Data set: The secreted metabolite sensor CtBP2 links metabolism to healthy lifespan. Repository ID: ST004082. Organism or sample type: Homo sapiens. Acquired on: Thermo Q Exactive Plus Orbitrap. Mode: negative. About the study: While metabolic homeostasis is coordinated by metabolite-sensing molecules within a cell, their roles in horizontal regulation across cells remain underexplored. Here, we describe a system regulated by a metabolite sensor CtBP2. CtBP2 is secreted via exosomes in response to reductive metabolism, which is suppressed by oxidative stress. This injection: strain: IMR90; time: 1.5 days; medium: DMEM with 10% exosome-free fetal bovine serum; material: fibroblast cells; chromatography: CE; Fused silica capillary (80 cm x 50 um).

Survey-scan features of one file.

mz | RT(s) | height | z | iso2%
550.878 | 140 | 6.4e4 | 1 | 42
310.934 | 140 | 6.0e4 | 1 | 25
452.901 | 140 | 5.7e4 | 1 | 45
526.833 | 140 | 5.4e4 | 1 | 55
648.855 | 140 | 4.9e4 | 1 | 49
624.810 | 140 | 4.2e4 | - | -
354.924 | 140 | 4.0e4 | - | -
256.947 | 140 | 3.0e4 | - | -
430.854 | 140 | 2.5e4 | - | -
155.002 | 140 | 2.5e4 | - | -
212.957 | 140 | 2.2e4 | - | -
626.808 | 140 | 1.9e4 | - | -
590.832 | 140 | 1.4e4 | - | -
746.831 | 140 | 1.3e4 | - | -
490.875 | 140 | 1.3e4 | - | -
584.865 | 140 | 1.3e4 | - | -
392.898 | 140 | 1.3e4 | - | -
294.921 | 140 | 1.3e4 | - | -
760.743 | 140 | 1.2e4 | - | -
588.852 | 140 | 1.2e4 | - | -
492.855 | 140 | 1.1e4 | - | -
356.922 | 140 | 9.1e3 | - | -
858.720 | 140 | 7.9e3 | - | -
664.764 | 140 | 7.7e3 | - | -
566.787 | 140 | 7.4e3 | - | -
128.996 | 140 | 7.1e3 | - | -
454.880 | 140 | 6.9e3 | - | -
156.971 | 140 | 6.5e3 | - | -
356.903 | 140 | 6.4e3 | - | -
330.879 | 141 | 1.1e5 | 1 | 27
114.980 | 141 | 2.5e4 | - | -
394.878 | 141 | 1.5e4 | - | -
388.911 | 141 | 1.3e4 | - | -
486.888 | 141 | 8.7e3 | - | -
468.810 | 141 | 8.7e3 | - | -
296.901 | 141 | 7.8e3 | - | -
778.013 | 141 | 6.4e3 | - | -
258.945 | 141 | 6.0e3 | - | -
555.994 | 141 | 5.4e3 | - | -
78.959 | 141 | 3.5e5 | - | -
